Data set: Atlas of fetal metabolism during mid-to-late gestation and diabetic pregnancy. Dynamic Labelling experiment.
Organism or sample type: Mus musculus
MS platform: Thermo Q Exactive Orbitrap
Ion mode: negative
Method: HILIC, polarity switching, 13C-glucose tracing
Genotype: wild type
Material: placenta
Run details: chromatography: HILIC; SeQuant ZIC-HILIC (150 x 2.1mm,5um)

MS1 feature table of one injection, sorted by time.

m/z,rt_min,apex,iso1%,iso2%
258.920,13.75,3.7e4,-,-
293.898,13.75,1.2e4,-,-
182.987,13.75,1.1e4,-,-
236.920,13.75,9.7e3,-,-
172.991,13.75,9.7e3,-,-
281.149,13.75,8.4e3,-,-
145.982,13.75,8.4e3,-,-
184.061,13.75,7.9e3,-,-
116.078,13.75,7.8e3,-,-
282.910,13.81,1.4e4,-,-
277.183,13.81,1.3e4,-,-
174.961,13.81,1.2e4,-,-
253.905,13.81,1.1e4,-,-
150.000,13.81,8.7e3,-,-
235.120,13.86,5.5e4,-,-
144.974,13.86,4.5e4,-,-
312.171,13.86,1.9e4,-,-
222.925,13.86,1.0e4,-,-
439.965,13.86,9.8e3,-,-
137.023,13.86,9.8e3,-,-
481.983,13.86,9.0e3,-,-
359.869,13.86,9.0e3,-,-
235.133,13.86,8.2e3,-,-
171.959,13.92,3.9e4,-,-
184.966,13.92,3.5e4,-,-
264.907,13.92,2.7e4,-,-
209.089,13.92,2.4e4,-,-
260.928,13.92,2.2e4,-,-
440.858,13.92,2.1e4,-,-
343.895,13.92,2.0e4,-,-
166.045,13.92,1.9e4,-,-
210.079,13.92,1.7e4,-,-
199.005,13.92,1.6e4,-,-
238.928,13.92,1.2e4,-,-
118.940,13.92,1.2e4,-,-
272.921,13.92,1.1e4,-,-
253.085,13.92,1.0e4,-,-
348.881,13.92,9.3e3,-,-
292.191,13.92,9.1e3,-,-
220.886,13.92,8.9e3,-,-
124.990,13.92,8.5e3,-,-
506.829,13.92,8.4e3,-,-
207.138,13.92,8.2e3,-,-
211.107,13.92,7.3e3,-,-
198.953,13.97,3.8e4,-,-
326.186,13.97,2.2e4,-,-
221.153,13.97,1.9e4,-,-
258.902,13.97,1.3e4,-,-
240.888,13.97,1.2e4,-,-
456.832,13.97,9.5e3,-,-
184.937,13.97,9.5e3,-,-
255.039,13.97,8.7e3,-,-
260.879,13.97,7.4e3,-,-
141.054,13.97,6.6e3,-,-
310.876,14.03,6.0e4,-,-
400.866,14.03,6.0e4,-,-
220.935,14.03,3.9e4,-,-
122.034,14.03,3.5e4,-,-
94.982,14.03,1.5e4,-,-
280.881,14.03,1.1e4,-,-
160.891,14.03,9.9e3,-,-
361.002,14.03,9.8e3,-,-
436.841,14.03,6.8e3,-,-
166.060,14.09,2.7e4,-,-
360.886,14.09,2.4e4,-,-
426.857,14.09,1.1e4,-,-
262.918,14.09,9.0e3,-,-
359.890,14.09,8.8e3,-,-
176.045,14.09,8.5e3,-,-
183.066,14.09,8.4e3,-,-
205.072,14.09,8.2e3,-,-
271.227,14.09,7.9e3,-,-
248.079,14.09,7.8e3,-,-
297.916,14.09,7.3e3,-,-
294.902,14.14,1.2e5,-,-
393.955,14.14,1.5e4,-,-
523.937,14.14,1.2e4,-,-
433.947,14.14,1.0e4,-,-
347.986,14.14,1.0e4,-,-
277.923,14.20,4.7e4,-,-
280.902,14.20,3.0e4,-,-
156.954,14.20,2.9e4,-,-
339.198,14.20,2.5e4,-,-
416.840,14.20,2.4e4,-,-
370.870,14.20,1.2e4,-,-
319.898,14.20,1.1e4,-,-
178.053,14.20,8.7e3,-,-
274.924,14.20,7.5e3,-,-
153.090,14.20,6.9e3,-,-
334.895,14.25,1.1e5,-,-
312.913,14.25,5.4e4,-,-
350.869,14.25,3.7e4,-,-
268.923,14.31,4.8e4,-,-
417.973,14.31,3.5e4,-,-
87.055,14.31,7.3e3,-,-
169.122,14.36,7.7e3,-,-
192.102,14.36,7.2e3,-,-
215.091,14.36,6.6e3,-,-
244.165,14.42,3.9e4,-,-
201.087,14.42,1.6e4,-,-
138.909,14.42,8.9e3,-,-
155.045,14.42,8.6e3,-,-
125.059,14.42,8.5e3,-,-
315.065,14.48,4.1e4,-,-
420.853,14.48,1.3e4,-,-
368.882,14.48,7.4e3,-,-
207.138,14.48,7.4e3,-,-
206.910,14.48,7.3e3,-,-
209.100,14.53,1.1e5,-,-
192.074,14.53,4.5e4,-,-
249.093,14.53,4.2e4,-,-
170.092,14.53,4.1e4,-,-
355.057,14.53,1.9e4,-,-
188.116,14.53,1.1e4,-,-
293.083,14.53,1.1e4,-,-
176.928,14.53,8.3e3,-,-
128.070,14.59,8.5e3,-,-
448.836,14.64,8.5e3,-,-
297.916,14.64,8.1e3,-,-
604.763,14.70,8.2e3,-,-
292.191,14.70,7.6e3,-,-
355.096,14.75,8.7e3,-,-
184.061,14.75,8.2e3,-,-
229.934,14.81,1.1e4,-,-
589.909,14.81,1.1e4,-,-
398.838,14.81,7.2e3,-,-
286.889,14.87,1.0e4,-,-
326.850,14.87,9.6e3,-,-
221.081,14.87,8.5e3,-,-
246.897,14.93,1.1e4,-,-
136.890,14.93,8.4e3,-,-
483.945,14.98,2.1e4,-,-
166.047,14.98,1.1e4,-,-
155.081,14.98,8.9e3,-,-
185.963,14.98,8.8e3,-,-
582.781,15.04,7.9e3,-,-
141.054,15.04,7.8e3,-,-
208.933,15.10,2.2e4,-,-
305.214,15.10,1.0e4,-,-
242.872,15.10,9.5e3,-,-
180.925,15.10,9.5e3,-,-
153.090,15.10,7.4e3,-,-
134.893,15.15,2.3e4,-,-
386.846,15.15,9.1e3,-,-
460.843,15.21,1.4e4,-,-
343.869,15.21,1.2e4,-,-
210.930,15.21,9.9e3,-,-
310.901,15.21,8.7e3,-,-
164.081,15.21,8.5e3,-,-
279.905,15.21,8.3e3,-,-
520.807,15.27,1.9e4,-,-
286.911,15.27,1.1e4,-,-
246.056,15.27,1.1e4,-,-
157.060,15.27,9.0e3,-,-
478.807,15.27,8.2e3,-,-
234.932,15.32,1.3e4,-,-
153.029,15.32,7.7e3,-,-
126.029,15.38,9.4e3,-,-
98.034,15.38,7.6e3,-,-
461.158,15.38,6.9e3,-,-
292.191,15.38,6.5e3,-,-
327.984,15.43,1.2e4,-,-
154.049,15.43,7.8e3,-,-
321.894,15.43,7.6e3,-,-
340.867,15.49,8.8e3,-,-
536.782,15.49,7.8e3,-,-
298.912,15.60,2.8e4,-,-
350.859,15.60,1.4e4,-,-
166.047,15.60,1.1e4,-,-
253.085,15.60,9.7e3,-,-
105.054,15.60,9.3e3,-,-
131.070,15.60,8.3e3,-,-
476.817,15.66,2.8e4,-,-
358.879,15.72,1.1e4,-,-
242.872,15.78,9.5e3,-,-
259.920,15.83,8.2e3,-,-
437.825,15.88,1.5e4,-,-
358.847,15.88,1.0e4,-,-
178.053,15.88,8.6e3,-,-
200.172,15.88,8.2e3,-,-
124.990,15.94,9.9e3,-,-
334.884,15.94,9.6e3,-,-
239.870,16.00,8.8e3,-,-
293.898,16.00,8.4e3,-,-
452.799,16.05,1.1e4,-,-
166.045,16.11,1.7e4,-,-
184.936,16.11,1.3e4,-,-
356.865,16.11,1.3e4,-,-
219.938,16.11,1.1e4,-,-
380.861,16.11,1.1e4,-,-
212.092,16.11,9.7e3,-,-
188.056,16.11,7.6e3,-,-
191.092,16.11,7.5e3,-,-
165.077,16.11,7.4e3,-,-
126.018,16.11,6.9e3,-,-
150.000,16.17,9.8e3,-,-
236.869,16.17,9.7e3,-,-
262.144,16.17,9.2e3,-,-
166.060,16.22,3.0e4,-,-
94.982,16.22,1.6e4,-,-
